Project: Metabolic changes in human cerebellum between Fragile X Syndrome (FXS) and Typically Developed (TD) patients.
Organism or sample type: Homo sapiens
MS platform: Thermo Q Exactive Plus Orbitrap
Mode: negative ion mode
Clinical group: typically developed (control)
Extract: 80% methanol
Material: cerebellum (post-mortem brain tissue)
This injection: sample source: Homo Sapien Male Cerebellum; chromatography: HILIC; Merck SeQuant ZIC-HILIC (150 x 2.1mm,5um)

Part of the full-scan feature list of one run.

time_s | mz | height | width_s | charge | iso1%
590 | 321.064 | 6.3e4 | 7 | - | -
590 | 396.023 | 6.2e4 | 13 | - | -
590 | 430.930 | 5.7e4 | 14 | - | -
590 | 515.983 | 4.1e4 | 14 | - | -
590 | 197.898 | 4.0e4 | 7 | - | -
590 | 183.138 | 3.9e4 | 26 | - | -
590 | 141.018 | 3.7e4 | 13 | - | -
590 | 168.990 | 3.6e4 | 9 | - | -
590 | 358.871 | 3.0e4 | 12 | - | -
590 | 82.953 | 2.8e4 | 14 | - | -
590 | 163.024 | 2.7e4 | 7 | - | -
590 | 138.019 | 2.7e4 | 7 | - | -
590 | 183.102 | 2.5e4 | 25 | - | -
590 | 220.147 | 2.4e4 | 10 | - | -
590 | 320.997 | 2.3e4 | 18 | - | -
590 | 613.960 | 3.4e4 | 16 | - | -
591 | 107.035 | 1.6e5 | 10 | - | -
591 | 144.959 | 7.4e4 | 13 | - | -
591 | 233.939 | 6.1e4 | 14 | 1 | 26
591 | 148.051 | 6.1e4 | 6 | - | -
591 | 150.066 | 4.8e4 | 12 | - | -
591 | 163.061 | 4.6e4 | 7 | - | -
591 | 134.035 | 4.3e4 | 12 | - | -
591 | 130.040 | 3.1e4 | 7 | - | -
591 | 447.818 | 2.7e4 | 24 | - | -
591 | 113.034 | 2.7e4 | 19 | - | -
591 | 252.986 | 2.6e4 | 19 | - | -
591 | 108.019 | 2.6e4 | 6 | - | -
591 | 436.957 | 2.4e4 | 7 | - | -
593 | 126.948 | 8.3e4 | 12 | - | -
593 | 100.932 | 6.9e4 | 12 | - | -
593 | 230.991 | 5.8e4 | 10 | - | -
593 | 215.936 | 4.7e4 | 14 | - | -
593 | 170.938 | 4.4e4 | 17 | - | -
593 | 331.948 | 4.4e4 | 7 | - | -
593 | 213.149 | 3.9e4 | 14 | - | -
593 | 230.945 | 3.0e4 | 12 | - | -
593 | 99.044 | 2.6e4 | 16 | - | -
593 | 299.050 | 2.6e4 | 4 | - | -
593 | 252.973 | 2.4e4 | 12 | - | -
593 | 268.916 | 4.1e4 | 13 | - | -
594 | 157.086 | 1.6e5 | 103 | - | -
594 | 143.070 | 1.5e5 | 39 | - | -
594 | 133.019 | 1.2e5 | 9 | - | -
594 | 232.902 | 8.8e4 | 33 | - | -
594 | 198.917 | 6.8e4 | 39 | - | -
594 | 450.839 | 3.2e4 | 29 | - | -
594 | 133.029 | 3.1e4 | 12 | - | -
594 | 116.923 | 2.4e4 | 6 | - | -
596 | 133.017 | 2.1e5 | 12 | - | -
596 | 289.033 | 8.7e4 | 13 | 1 | 7
596 | 445.054 | 6.3e4 | 10 | 1 | 19
596 | 91.029 | 5.9e4 | 6 | - | -
596 | 257.176 | 3.5e4 | 12 | - | -
596 | 113.023 | 3.4e4 | 58 | - | -
596 | 182.854 | 3.0e4 | 15 | - | -
596 | 100.003 | 2.9e4 | 13 | - | -
596 | 388.959 | 2.7e4 | 13 | - | -
596 | 110.035 | 2.7e4 | 10 | - | -
596 | 532.843 | 2.5e4 | 29 | - | -
597 | 348.843 | 4.1e4 | 35 | - | -
597 | 182.988 | 3.8e4 | 173 | - | -
597 | 155.070 | 3.6e4 | 66 | - | -
598 | 505.989 | 3.5e4 | 16 | 1 | 12
599 | 143.070 | 1.5e5 | 47 | - | -
599 | 274.141 | 5.0e4 | 10 | - | -
600 | 308.058 | 8.1e4 | 44 | - | -
600 | 180.951 | 3.3e4 | 16 | - | -
600 | 147.028 | 2.7e4 | 9 | - | -
600 | 164.954 | 2.7e4 | 15 | - | -
600 | 434.865 | 4.1e4 | 33 | - | -
602 | 203.067 | 1.3e5 | 12 | - | -
602 | 118.950 | 8.5e4 | 69 | - | -
602 | 236.874 | 2.7e4 | 22 | - | -
602 | 96.976 | 2.7e4 | 13 | - | -
603 | 250.856 | 8.1e4 | 35 | - | -
603 | 336.888 | 6.6e4 | 37 | - | -
603 | 560.141 | 5.1e4 | 9 | 1 | 25
603 | 171.897 | 3.8e4 | 44 | - | -
603 | 122.032 | 2.7e4 | 25 | - | -
605 | 306.940 | 1.2e5 | 16 | 1 | 10
605 | 272.848 | 4.7e4 | 26 | - | -
605 | 136.948 | 3.9e4 | 29 | - | -
605 | 152.985 | 3.1e4 | 13 | - | -
605 | 159.964 | 2.9e4 | 16 | - | -
605 | 352.862 | 2.8e4 | 40 | - | -
605 | 468.803 | 2.6e4 | 32 | - | -
605 | 250.866 | 7.4e4 | 28 | - | -
606 | 252.862 | 4.0e4 | 27 | - | -
606 | 414.831 | 2.8e4 | 17 | - | -
607 | 295.831 | 4.8e4 | 22 | - | -
607 | 238.910 | 4.4e4 | 24 | - | -
607 | 97.028 | 2.9e4 | 7 | - | -
607 | 274.844 | 2.8e4 | 22 | - | -
607 | 200.173 | 2.4e4 | 26 | - | -
609 | 565.049 | 6.3e4 | 10 | 1 | 25
609 | 91.029 | 6.0e4 | 6 | - | -
609 | 316.854 | 5.4e4 | 25 | - | -
609 | 220.900 | 3.9e4 | 26 | - | -
609 | 130.040 | 3.8e4 | 9 | - | -
609 | 289.116 | 2.7e4 | 10 | - | -
610 | 189.051 | 9.5e4 | 12 | - | -
610 | 136.961 | 5.6e4 | 67 | - | -
610 | 272.000 | 5.4e4 | 13 | - | -
610 | 196.902 | 4.1e4 | 31 | - | -
610 | 104.034 | 3.1e4 | 13 | - | -
610 | 116.923 | 3.1e4 | 9 | - | -
610 | 134.924 | 2.3e4 | 20 | - | -
612 | 107.035 | 1.8e5 | 10 | - | -
612 | 294.832 | 1.4e5 | 38 | - | -
612 | 122.035 | 4.4e4 | 9 | - | -
612 | 121.051 | 4.0e4 | 9 | - | -
612 | 107.049 | 3.1e4 | 153 | - | -
612 | 124.050 | 3.0e4 | 6 | - | -
612 | 118.040 | 3.0e4 | 9 | - | -
612 | 260.892 | 2.9e4 | 20 | - | -
612 | 370.825 | 2.8e4 | 26 | - | -
612 | 286.013 | 2.4e4 | 35 | - | -
613 | 170.899 | 1.3e5 | 72 | - | -
613 | 214.879 | 6.4e4 | 77 | - | -
613 | 172.894 | 6.1e4 | 35 | - | -
613 | 145.061 | 2.4e4 | 15 | - | -
613 | 74.989 | 2.4e4 | 7 | - | -
615 | 217.854 | 1.4e5 | 47 | - | -
615 | 362.051 | 9.9e4 | 11 | 1 | 10
615 | 184.985 | 8.9e4 | 12 | - | -
615 | 174.917 | 3.9e4 | 73 | - | -
616 | 272.884 | 5.6e4 | 22 | - | -
616 | 116.932 | 3.3e4 | 12 | - | -
616 | 116.931 | 2.8e4 | 9 | - | -
616 | 210.882 | 2.5e4 | 9 | - | -
618 | 241.012 | 1.4e5 | 11 | - | -
618 | 284.911 | 8.0e4 | 9 | - | -
618 | 214.859 | 7.4e4 | 40 | - | -
618 | 378.982 | 2.3e4 | 9 | - | -
619 | 206.163 | 3.4e4 | 189 | - | -
619 | 183.102 | 2.9e4 | 128 | - | -
621 | 84.008 | 1.7e5 | 6 | - | -
621 | 358.948 | 5.7e4 | 10 | 1 | 19
621 | 357.000 | 3.8e4 | 10 | - | -
621 | 116.923 | 3.2e4 | 9 | - | -
621 | 201.113 | 2.7e4 | 28 | - | -
621 | 126.055 | 2.3e4 | 22 | - | -
622 | 218.852 | 3.8e4 | 44 | - | -
624 | 136.051 | 6.8e4 | 9 | - | -
624 | 121.051 | 4.0e4 | 4 | - | -
624 | 105.045 | 3.8e4 | 7 | - | -
624 | 108.019 | 3.7e4 | 4 | - | -
624 | 100.003 | 3.1e4 | 32 | - | -
624 | 578.978 | 2.7e4 | 11 | - | -
624 | 125.035 | 2.7e4 | 9 | - | -
624 | 481.001 | 2.2e5 | 12 | 1 | 18
625 | 425.081 | 9.4e4 | 10 | 1 | 18
625 | 94.029 | 3.2e4 | 123 | - | -
625 | 239.996 | 3.1e4 | 10 | - | -
625 | 144.915 | 2.3e4 | 19 | - | -
625 | 164.954 | 2.3e4 | 35 | - | -
625 | 616.263 | 2.3e4 | 12 | - | -
625 | 601.244 | 2.3e4 | 10 | 1 | 44
627 | 130.032 | 1.1e5 | 10 | - | -
627 | 482.996 | 1.1e5 | 12 | - | -
627 | 116.923 | 3.3e4 | 13 | - | -
627 | 521.020 | 3.0e4 | 12 | - | -
627 | 213.143 | 2.5e4 | 19 | - | -
627 | 325.066 | 1.9e5 | 10 | 1 | 12
627 | 607.175 | 6.0e4 | 7 | 1 | 28
627 | 438.083 | 5.8e4 | 10 | - | -
627 | 445.025 | 3.9e4 | 10 | 1 | 12
627 | 500.986 | 3.1e4 | 10 | - | -
628 | 401.015 | 1.9e5 | 10 | 1 | 16
628 | 423.043 | 1.0e5 | 12 | - | -
628 | 629.276 | 7.7e4 | 9 | 1 | 38
628 | 615.260 | 6.3e4 | 9 | - | -
628 | 402.064 | 5.4e4 | 9 | 1 | 25
628 | 643.292 | 4.7e4 | 10 | - | -
628 | 347.047 | 4.2e4 | 12 | - | -
628 | 629.157 | 3.7e4 | 9 | 1 | 27
628 | 200.056 | 3.7e4 | 9 | - | -
628 | 183.967 | 3.4e4 | 32 | - | -
628 | 359.003 | 3.1e4 | 11 | - | -
628 | 663.095 | 3.0e4 | 7 | 1 | 23
628 | 201.135 | 2.9e4 | 16 | - | -
628 | 439.016 | 2.7e4 | 11 | - | -
628 | 380.985 | 2.6e4 | 10 | - | -
628 | 424.991 | 2.6e4 | 12 | 1 | 36
628 | 156.066 | 2.4e4 | 57 | - | -
628 | 478.963 | 2.4e4 | 10 | 1 | 19
628 | 363.022 | 2.3e4 | 12 | - | -
629 | 275.089 | 1.2e5 | 10 | 1 | 10
629 | 386.006 | 4.7e4 | 10 | 1 | 27
629 | 303.102 | 3.2e4 | 9 | - | -
629 | 456.981 | 3.0e4 | 13 | - | -
630 | 341.040 | 4.2e4 | 11 | - | -
631 | 91.029 | 4.7e4 | 6 | - | -
631 | 196.903 | 3.4e4 | 6 | - | -
632 | 123.044 | 1.1e5 | 23 | - | -
632 | 124.051 | 3.4e4 | 7 | - | -
632 | 143.034 | 2.5e4 | 13 | - | -
634 | 131.035 | 4.0e4 | 6 | - | -
635 | 132.056 | 1.4e5 | 12 | - | -
635 | 136.051 | 7.6e4 | 7 | - | -
635 | 134.035 | 5.6e4 | 10 | - | -
635 | 121.051 | 5.1e4 | 9 | - | -
635 | 133.051 | 3.6e4 | 9 | - | -
637 | 148.051 | 8.7e4 | 12 | - | -
637 | 92.024 | 6.0e4 | 12 | - | -
637 | 105.045 | 4.4e4 | 10 | - | -
637 | 130.040 | 4.2e4 | 10 | - | -
637 | 107.043 | 3.9e4 | 12 | - | -
637 | 116.932 | 3.7e4 | 18 | - | -
637 | 141.055 | 2.8e4 | 137 | - | -
637 | 289.068 | 5.0e4 | 10 | 1 | 10
638 | 358.948 | 6.0e4 | 10 | 1 | 24
638 | 116.923 | 3.4e4 | 15 | - | -
638 | 378.982 | 2.3e4 | 11 | - | -
640 | 130.094 | 7.1e4 | 252 | - | -
640 | 281.005 | 4.0e4 | 11 | - | -
640 | 260.078 | 3.0e4 | 10 | - | -
640 | 191.107 | 2.6e4 | 25 | - | -
640 | 83.013 | 2.5e4 | 37 | - | -
641 | 220.147 | 3.1e4 | 7 | - | -
643 | 116.923 | 3.8e4 | 13 | - | -
643 | 220.101 | 2.3e4 | 4 | - | -
644 | 132.056 | 1.8e5 | 9 | - | -
644 | 84.008 | 1.7e5 | 23 | - | -
644 | 145.050 | 1.3e5 | 40 | - | -
644 | 122.035 | 8.7e4 | 15 | - | -
644 | 158.943 | 6.8e4 | 95 | - | -
644 | 186.078 | 6.6e4 | 12 | - | -
644 | 133.051 | 6.4e4 | 7 | - | -
644 | 150.066 | 6.0e4 | 6 | - | -
644 | 175.062 | 5.7e4 | 13 | - | -
644 | 130.040 | 5.0e4 | 12 | - | -
644 | 189.078 | 4.4e4 | 7 | - | -
644 | 97.028 | 3.7e4 | 19 | - | -
644 | 149.046 | 3.6e4 | 13 | - | -
644 | 138.019 | 2.6e4 | 48 | - | -
644 | 119.024 | 2.5e4 | 6 | - | -
644 | 136.949 | 2.4e4 | 44 | - | -
644 | 138.066 | 2.4e4 | 6 | - | -
647 | 166.061 | 2.3e4 | 12 | - | -
648 | 116.923 | 4.1e4 | 6 | - | -
648 | 114.055 | 3.2e4 | 28 | - | -
648 | 127.039 | 2.6e4 | 25 | - | -
650 | 236.887 | 3.6e4 | 31 | - | -
650 | 164.863 | 2.6e4 | 50 | - | -
651 | 134.894 | 2.1e5 | 60 | - | -
651 | 166.974 | 5.9e4 | 10 | - | -
651 | 210.892 | 3.2e4 | 35 | - | -
651 | 201.906 | 2.4e4 | 25 | - | -
653 | 116.931 | 3.8e4 | 19 | - | -
653 | 122.032 | 2.8e4 | 45 | - | -
653 | 211.134 | 2.2e4 | 13 | - | -
654 | 143.915 | 1.6e5 | 70 | - | -
654 | 97.028 | 3.8e4 | 6 | - | -
656 | 74.023 | 9.1e4 | 327 | - | -
656 | 116.923 | 3.4e4 | 12 | - | -
656 | 82.960 | 2.3e4 | 7 | - | -
656 | 93.017 | 2.2e4 | 50 | - | -
657 | 261.073 | 1.4e5 | 10 | - | -
657 | 275.089 | 2.8e4 | 11 | 1 | 9
657 | 214.071 | 2.3e4 | 12 | - | -
659 | 243.062 | 3.7e4 | 11 | - | -
659 | 74.992 | 3.5e4 | 54 | - | -
659 | 296.952 | 2.8e4 | 20 | - | -
660 | 115.039 | 2.0e5 | 25 | - | -
660 | 101.060 | 1.8e5 | 67 | - | -
660 | 84.008 | 1.8e5 | 13 | - | -
660 | 210.882 | 3.4e4 | 16 | - | -
660 | 340.796 | 3.2e4 | 15 | - | -
660 | 316.993 | 2.9e4 | 10 | - | -
662 | 143.070 | 1.4e5 | 21 | - | -
662 | 194.936 | 2.5e4 | 9 | - | -
662 | 296.821 | 2.4e4 | 8 | - | -
663 | 98.023 | 1.4e5 | 125 | - | -
663 | 91.029 | 6.8e4 | 9 | - | -
663 | 158.934 | 4.2e4 | 13 | - | -
663 | 194.927 | 3.6e4 | 7 | - | -
663 | 116.932 | 3.5e4 | 12 | - | -
663 | 171.897 | 2.9e4 | 4 | - | -
663 | 197.154 | 2.3e4 | 51 | - | -
665 | 78.958 | 2.1e5 | 6 | - | -
665 | 118.941 | 1.4e5 | 13 | - | -
665 | 161.913 | 1.4e5 | 144 | - | -
665 | 196.885 | 1.3e5 | 9 | - | -
665 | 247.057 | 1.1e5 | 10 | 1 | 13
665 | 138.970 | 9.0e4 | 9 | - | -
665 | 170.889 | 7.5e4 | 15 | - | -
665 | 216.909 | 6.8e4 | 9 | - | -
665 | 98.955 | 6.0e4 | 10 | - | -
665 | 442.018 | 5.8e4 | 13 | 1 | 18
665 | 199.097 | 3.6e4 | 159 | - | -
665 | 134.915 | 3.4e4 | 10 | - | -
665 | 172.885 | 2.7e4 | 12 | - | -
665 | 229.046 | 2.6e4 | 10 | - | -
665 | 214.870 | 2.6e4 | 10 | - | -
665 | 238.901 | 2.5e4 | 10 | - | -
665 | 250.847 | 2.4e4 | 9 | - | -
665 | 337.797 | 2.3e4 | 13 | - | -
666 | 216.919 | 7.1e4 | 13 | - | -
666 | 295.831 | 3.7e4 | 9 | - | -
666 | 236.878 | 3.2e4 | 7 | - | -
666 | 199.850 | 2.3e4 | 15 | - | -
668 | 84.008 | 1.6e5 | 12 | - | -
668 | 148.051 | 8.0e4 | 18 | - | -
668 | 163.062 | 7.6e4 | 15 | - | -
668 | 91.029 | 7.2e4 | 6 | - | -
668 | 120.056 | 5.9e4 | 18 | - | -
668 | 134.035 | 5.7e4 | 15 | - | -
668 | 121.051 | 5.6e4 | 23 | - | -
668 | 157.051 | 5.3e4 | 23 | - | -
668 | 150.066 | 5.2e4 | 38 | - | -
668 | 130.040 | 4.5e4 | 18 | - | -
668 | 133.051 | 4.4e4 | 16 | - | -
668 | 118.040 | 4.3e4 | 7 | - | -
668 | 131.035 | 4.0e4 | 6 | - | -
668 | 177.077 | 3.6e4 | 6 | - | -
668 | 124.051 | 3.3e4 | 31 | - | -
668 | 110.035 | 3.3e4 | 19 | - | -
668 | 129.018 | 3.3e4 | 38 | - | -
668 | 108.019 | 3.0e4 | 25 | - | -
668 | 200.173 | 2.5e4 | 48 | - | -
668 | 125.035 | 2.5e4 | 18 | - | -
669 | 118.926 | 1.6e5 | 63 | - | -
669 | 83.024 | 1.3e5 | 35 | - | -
669 | 136.051 | 7.2e4 | 9 | - | -
669 | 105.045 | 4.5e4 | 9 | - | -
669 | 175.062 | 4.1e4 | 12 | - | -
669 | 147.067 | 4.0e4 | 13 | - | -
669 | 189.077 | 3.6e4 | 10 | - | -
669 | 187.062 | 3.4e4 | 6 | - | -
669 | 116.923 | 3.3e4 | 9 | - | -
669 | 109.941 | 3.0e4 | 34 | - | -
669 | 144.056 | 2.7e4 | 13 | - | -
669 | 172.062 | 2.6e4 | 6 | - | -
669 | 111.055 | 2.5e4 | 69 | - | -
669 | 184.062 | 2.4e4 | 6 | - | -
672 | 174.917 | 3.1e4 | 25 | - | -
672 | 182.854 | 3.0e4 | 39 | - | -
673 | 78.958 | 1.8e5 | 9 | - | -
673 | 134.922 | 9.7e4 | 127 | - | -
673 | 173.008 | 4.1e4 | 10 | - | -
673 | 113.023 | 3.6e4 | 66 | - | -
673 | 111.008 | 2.3e4 | 18 | - | -
673 | 174.946 | 2.3e4 | 6 | - | -
675 | 129.055 | 2.2e5 | 297 | - | -
675 | 134.894 | 1.8e5 | 12 | - | -
675 | 100.984 | 1.7e5 | 13 | - | -
675 | 201.113 | 2.3e4 | 50 | - | -
676 | 115.039 | 1.9e5 | 15 | - | -
676 | 172.142 | 3.7e4 | 53 | - | -
676 | 224.916 | 2.7e4 | 17 | - | -
678 | 116.923 | 3.4e4 | 6 | - | -
678 | 210.892 | 2.5e4 | 63 | - | -
679 | 91.029 | 6.2e4 | 7 | - | -
679 | 136.918 | 4.4e4 | 64 | - | -
679 | 111.044 | 3.3e4 | 96 | - | -
679 | 97.028 | 3.2e4 | 9 | - | -
679 | 338.989 | 2.5e4 | 19 | - | -
679 | 110.999 | 2.4e4 | 32 | - | -
679 | 625.187 | 4.4e4 | 14 | 1 | 25
681 | 84.008 | 1.6e5 | 7 | - | -
682 | 107.024 | 3.3e4 | 18 | - | -
682 | 164.954 | 2.7e4 | 29 | - | -
682 | 205.035 | 2.4e4 | 15 | - | -
682 | 108.019 | 2.4e4 | 15 | - | -
684 | 116.923 | 3.4e4 | 9 | - | -
684 | 125.035 | 3.4e4 | 10 | - | -
684 | 99.044 | 3.0e4 | 80 | - | -
685 | 78.958 | 1.6e5 | 10 | - | -
685 | 202.890 | 2.4e4 | 51 | - | -
687 | 100.984 | 1.8e5 | 44 | - | -
687 | 101.060 | 1.5e5 | 65 | - | -
687 | 284.979 | 2.4e4 | 16 | - | -
688 | 92.928 | 1.7e5 | 51 | - | -
688 | 116.923 | 3.4e4 | 12 | - | -
689 | 115.039 | 1.8e5 | 6 | - | -
689 | 120.065 | 1.5e5 | 116 | - | -
689 | 123.044 | 1.2e5 | 16 | - | -
689 | 205.012 | 4.7e4 | 19 | - | -
689 | 175.062 | 4.0e4 | 7 | - | -
689 | 186.078 | 3.8e4 | 6 | - | -
689 | 251.042 | 3.7e4 | 13 | - | -
689 | 249.003 | 3.4e4 | 17 | - | -
689 | 147.067 | 3.4e4 | 6 | - | -
689 | 110.035 | 3.0e4 | 13 | - | -
689 | 198.078 | 2.6e4 | 12 | - | -
689 | 149.046 | 2.5e4 | 6 | - | -
689 | 270.985 | 2.5e4 | 16 | - | -
689 | 207.008 | 2.4e4 | 12 | - | -
689 | 171.074 | 2.4e4 | 17 | - | -
689 | 146.071 | 2.3e4 | 6 | - | -
689 | 197.154 | 2.2e4 | 13 | - | -
691 | 134.894 | 2.0e5 | 6 | - | -
691 | 136.918 | 3.5e4 | 13 | - | -
691 | 220.178 | 3.1e4 | 10 | - | -
691 | 144.915 | 2.5e4 | 17 | - | -
691 | 189.077 | 2.5e4 | 6 | - | -
691 | 196.909 | 2.4e4 | 17 | - | -
691 | 162.066 | 2.4e4 | 6 | - | -
